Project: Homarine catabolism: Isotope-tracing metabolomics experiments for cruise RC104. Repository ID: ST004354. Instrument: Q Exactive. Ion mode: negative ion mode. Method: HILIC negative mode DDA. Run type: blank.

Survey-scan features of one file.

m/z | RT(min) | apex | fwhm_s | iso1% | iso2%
61.1149 | 0.08 | 8.0e4 | 10 | - | -
62.9844 | 0.11 | 1.5e4 | 7 | - | -
96.9611 | 0.13 | 4.4e4 | 21 | - | -
474.2855 | 0.13 | 1.7e4 | 52 | - | -
107.9329 | 0.13 | 1.4e4 | 22 | - | -
157.0103 | 0.19 | 1.2e4 | 11 | - | -
61.0166 | 0.23 | 5.2e4 | 4 | - | -
212.1314 | 0.23 | 4.1e4 | 15 | - | -
228.9104 | 0.31 | 1.3e4 | 16 | - | -
294.1788 | 0.31 | 1.2e4 | 17 | - | -
289.8906 | 0.35 | 1.2e4 | 13 | - | -
61.0262 | 0.37 | 1.2e4 | 10 | - | -
127.0501 | 0.39 | 2.2e4 | 32 | - | -
211.2787 | 0.41 | 5.1e4 | 13 | - | -
212.8744 | 0.41 | 4.9e4 | 21 | - | -
61.9980 | 0.41 | 2.3e4 | 27 | - | -
250.0362 | 0.41 | 1.6e4 | 31 | - | -
122.9454 | 0.41 | 1.2e4 | 14 | - | -
131.0351 | 0.46 | 7.2e4 | 16 | - | -
172.0619 | 0.46 | 2.9e4 | 9 | - | -
149.0458 | 0.46 | 2.1e4 | 13 | - | -
210.0775 | 0.46 | 1.8e4 | 9 | - | -
265.1572 | 0.46 | 1.5e4 | 30 | - | -
162.0775 | 0.46 | 1.4e4 | 15 | - | -
134.0586 | 0.46 | 1.4e4 | 13 | - | -
61.0168 | 0.52 | 4.3e4 | 33 | - | -
95.9844 | 0.54 | 1.9e4 | 49 | - | -
61.1150 | 0.56 | 7.7e4 | 9 | - | -
89.0132 | 0.56 | 2.1e4 | 17 | - | -
187.0616 | 0.56 | 1.5e4 | 19 | - | -
61.0203 | 0.56 | 1.4e4 | 33 | - | -
61.0050 | 0.58 | 1.5e4 | 18 | - | -
178.9330 | 0.58 | 1.2e4 | 41 | - | -
156.9421 | 0.61 | 1.3e4 | 44 | - | -
61.0027 | 0.61 | 1.2e4 | 41 | - | -
160.0142 | 0.65 | 1.5e4 | 41 | - | -
312.0110 | 0.65 | 1.5e4 | 33 | - | -
236.1243 | 0.67 | 1.6e4 | 46 | - | -
61.1148 | 0.69 | 5.9e4 | 5 | - | -
125.8991 | 0.69 | 2.3e4 | 23 | - | -
273.9167 | 0.69 | 2.2e4 | 44 | - | -
200.0932 | 0.69 | 1.6e4 | 9 | - | -
95.9747 | 0.74 | 5.5e4 | 177 | - | -
61.1149 | 0.74 | 4.8e4 | 10 | - | -
173.0459 | 0.74 | 2.0e4 | 19 | - | -
161.0822 | 0.74 | 1.8e4 | 16 | - | -
167.9516 | 0.74 | 1.2e4 | 10 | - | -
190.0725 | 0.80 | 1.5e4 | 10 | - | -
135.0346 | 0.80 | 1.3e4 | 49 | - | -
61.0045 | 0.80 | 1.2e4 | 9 | - | -
211.7862 | 0.82 | 1.5e4 | 10 | - | -
212.8766 | 0.82 | 1.2e4 | 10 | - | -
61.0036 | 0.84 | 1.3e4 | 36 | - | -
62.9841 | 0.84 | 1.2e4 | 6 | - | -
265.1572 | 0.86 | 1.5e4 | 68 | - | -
355.1869 | 0.86 | 1.4e4 | 11 | - | -
149.0597 | 0.86 | 1.2e4 | 56 | - | -
294.1789 | 0.88 | 1.3e4 | 10 | - | -
114.0184 | 0.90 | 3.7e4 | 8 | - | -
188.8968 | 0.90 | 1.4e4 | 21 | - | -
61.1150 | 0.93 | 7.8e4 | 7 | - | -
211.2786 | 0.93 | 4.9e4 | 9 | - | -
61.0256 | 0.93 | 2.0e4 | 60 | - | -
212.2383 | 0.93 | 1.4e4 | 14 | - | -
115.0500 | 0.93 | 1.3e4 | 31 | - | -
212.0280 | 0.93 | 1.2e4 | 28 | - | -
84.0190 | 0.93 | 1.2e4 | 11 | - | -
164.0455 | 0.93 | 1.2e4 | 26 | - | -
136.0504 | 0.95 | 8.5e4 | 8 | - | -
131.0351 | 0.95 | 6.6e4 | 7 | - | -
133.0508 | 0.95 | 6.2e4 | 9 | - | -
118.0398 | 0.95 | 6.1e4 | 8 | - | -
147.0665 | 0.95 | 5.3e4 | 7 | - | -
157.0509 | 0.95 | 4.4e4 | 8 | - | -
93.0081 | 0.95 | 3.0e4 | 23 | - | -
144.0556 | 0.95 | 2.7e4 | 13 | - | -
162.0775 | 0.95 | 1.8e4 | 55 | - | -
190.0724 | 0.95 | 1.7e4 | 9 | - | -
140.0453 | 0.95 | 1.6e4 | 13 | - | -
104.0241 | 0.95 | 1.4e4 | 7 | - | -
110.0234 | 0.95 | 1.4e4 | 5 | - | -
119.0238 | 0.95 | 1.4e4 | 8 | - | -
133.0395 | 0.95 | 1.3e4 | 30 | - | -
92.0322 | 0.97 | 1.9e4 | 15 | - | -
440.8595 | 0.97 | 1.2e4 | 5 | - | -
212.0173 | 0.99 | 4.1e4 | 52 | - | -
250.0362 | 0.99 | 1.2e4 | 26 | - | -
212.1228 | 1.01 | 1.7e4 | 95 | - | -
141.0002 | 1.03 | 8.0e4 | 52 | - | -
310.8774 | 1.03 | 3.0e4 | 49 | - | -
244.9053 | 1.05 | 3.8e4 | 54 | - | -
166.9564 | 1.10 | 6.6e4 | 199 | - | -
61.0168 | 1.10 | 5.7e4 | 11 | - | -
248.9728 | 1.10 | 1.9e4 | 149 | - | -
145.9696 | 1.10 | 1.1e4 | 33 | - | -
350.8697 | 1.12 | 2.3e4 | 70 | - | -
129.0546 | 1.12 | 1.5e4 | 7 | - | -
379.8810 | 1.12 | 1.4e4 | 14 | - | -
204.9124 | 1.14 | 5.1e4 | 100 | - | -
212.1305 | 1.14 | 4.0e4 | 13 | - | -
246.9294 | 1.14 | 2.0e4 | 104 | - | -
212.3613 | 1.14 | 1.2e4 | 13 | - | -
121.0282 | 1.17 | 2.8e4 | 10 | - | -
163.0615 | 1.19 | 5.2e4 | 15 | - | -
190.0726 | 1.19 | 1.8e4 | 13 | - | -
313.9092 | 1.19 | 1.7e4 | 29 | - | -
61.0028 | 1.19 | 1.5e4 | 20 | - | -
108.0554 | 1.21 | 3.4e4 | 12 | - | -
400.8673 | 1.21 | 2.9e4 | 44 | - | -
123.0187 | 1.21 | 1.6e4 | 25 | - | -
202.0726 | 1.21 | 1.3e4 | 21 | - | -
334.8958 | 1.23 | 3.9e4 | 76 | - | -
61.0264 | 1.23 | 1.5e4 | 14 | - | -
211.2787 | 1.25 | 5.8e4 | 17 | - | -
161.0822 | 1.25 | 2.0e4 | 15 | - | -
84.0190 | 1.25 | 1.7e4 | 9 | - | -
416.8413 | 1.25 | 1.6e4 | 36 | - | -
96.9870 | 1.25 | 1.2e4 | 33 | - | -
311.1684 | 1.27 | 7.1e4 | 28 | 22 | -
325.1839 | 1.27 | 4.1e4 | 24 | - | -
114.0184 | 1.27 | 4.0e4 | 15 | - | -
74.0234 | 1.27 | 2.0e4 | 43 | - | -
104.0241 | 1.27 | 1.7e4 | 14 | - | -
69.0081 | 1.27 | 1.7e4 | 9 | - | -
200.0932 | 1.27 | 1.3e4 | 8 | - | -
96.9835 | 1.27 | 1.2e4 | 25 | - | -
164.0343 | 1.29 | 1.7e4 | 90 | - | -
145.9824 | 1.29 | 1.4e4 | 29 | - | -
297.1526 | 1.32 | 7.7e4 | 25 | - | -
294.9032 | 1.32 | 7.1e4 | 108 | - | -
265.1475 | 1.32 | 3.4e4 | 15 | - | -
96.9104 | 1.34 | 1.5e4 | 47 | - | -
157.0106 | 1.34 | 1.2e4 | 16 | - | -
315.0634 | 1.36 | 7.2e4 | 12 | - | -
211.9116 | 1.36 | 2.7e4 | 14 | - | -
209.0849 | 1.36 | 1.6e4 | 8 | - | -
362.9693 | 1.36 | 1.5e4 | 21 | - | -
312.0108 | 1.36 | 1.4e4 | 37 | - | -
287.0321 | 1.38 | 7.6e4 | 12 | - | -
61.0166 | 1.38 | 5.1e4 | 27 | - | -
365.0599 | 1.38 | 5.1e4 | 20 | - | -
143.9145 | 1.38 | 1.2e4 | 9 | - | -
268.9827 | 1.38 | 1.2e4 | 15 | - | -
141.0002 | 1.41 | 7.5e4 | 40 | - | -
387.1690 | 1.41 | 6.9e4 | 13 | - | -
292.1916 | 1.41 | 2.2e4 | 68 | - | -
236.0955 | 1.41 | 1.5e4 | 5 | - | -
445.2107 | 1.43 | 3.1e4 | 14 | - | -
251.0508 | 1.43 | 2.2e4 | 19 | - | -
385.1531 | 1.43 | 1.9e4 | 9 | - | -
298.1560 | 1.43 | 1.4e4 | 22 | - | -
211.0664 | 1.43 | 1.2e4 | 12 | - | -
61.0205 | 1.43 | 1.2e4 | 15 | - | -
195.0687 | 1.45 | 2.4e4 | 8 | - | -
61.0363 | 1.45 | 2.3e4 | 15 | - | -
353.0093 | 1.45 | 1.5e4 | 8 | - | -
331.0584 | 1.45 | 1.2e4 | 16 | - | -
198.0778 | 1.48 | 2.1e4 | 11 | - | -
160.0618 | 1.48 | 1.7e4 | 41 | - | -
140.0453 | 1.48 | 1.5e4 | 37 | - | -
84.0190 | 1.48 | 1.2e4 | 12 | - | -
212.8768 | 1.48 | 1.2e4 | 9 | - | -
144.9743 | 1.50 | 6.4e4 | 201 | - | -
96.9761 | 1.50 | 3.7e4 | 8 | - | -
203.0131 | 1.50 | 2.0e4 | 17 | - | -
139.0165 | 1.50 | 1.9e4 | 9 | - | -
228.0694 | 1.50 | 1.8e4 | 65 | - | -
172.9569 | 1.50 | 1.5e4 | 12 | - | -
134.8640 | 1.50 | 1.3e4 | 18 | - | -
557.1539 | 1.50 | 1.2e4 | 7 | - | -
171.0666 | 1.52 | 6.5e4 | 12 | - | -
211.2793 | 1.52 | 5.2e4 | 7 | - | -
175.0616 | 1.52 | 3.3e4 | 15 | - | -
108.0384 | 1.52 | 2.2e4 | 12 | - | -
225.0886 | 1.52 | 2.0e4 | 11 | - | -
118.9256 | 1.52 | 1.7e4 | 9 | - | -
122.0711 | 1.52 | 1.6e4 | 21 | - | -
190.0725 | 1.52 | 1.6e4 | 11 | - | -
117.0194 | 1.52 | 1.2e4 | 9 | - | -
319.1031 | 1.54 | 2.3e4 | 7 | - | -
119.0102 | 1.54 | 1.8e4 | 9 | - | -
84.0271 | 1.54 | 1.7e4 | 32 | - | -
162.9814 | 1.54 | 1.7e4 | 8 | - | -
133.0589 | 1.56 | 2.1e4 | 11 | - | -
317.0425 | 1.56 | 1.9e4 | 24 | - | -
184.0620 | 1.56 | 1.6e4 | 24 | - | -
143.9145 | 1.56 | 1.5e4 | 6 | - | -
61.0037 | 1.56 | 1.3e4 | 9 | - | -
212.0335 | 1.56 | 1.2e4 | 25 | - | -
121.0507 | 1.59 | 8.2e4 | 19 | - | -
122.0347 | 1.59 | 7.2e4 | 9 | - | -
171.1381 | 1.59 | 7.0e4 | 24 | - | -
138.0661 | 1.59 | 6.7e4 | 6 | - | -
107.0238 | 1.59 | 6.6e4 | 15 | - | -
159.0666 | 1.59 | 6.2e4 | 19 | - | -
95.0237 | 1.59 | 5.9e4 | 15 | - | -
76.9867 | 1.59 | 4.8e4 | 8 | - | -
134.0712 | 1.59 | 4.4e4 | 6 | - | -
108.0190 | 1.59 | 4.3e4 | 15 | - | -
110.0428 | 1.59 | 3.1e4 | 15 | - | -
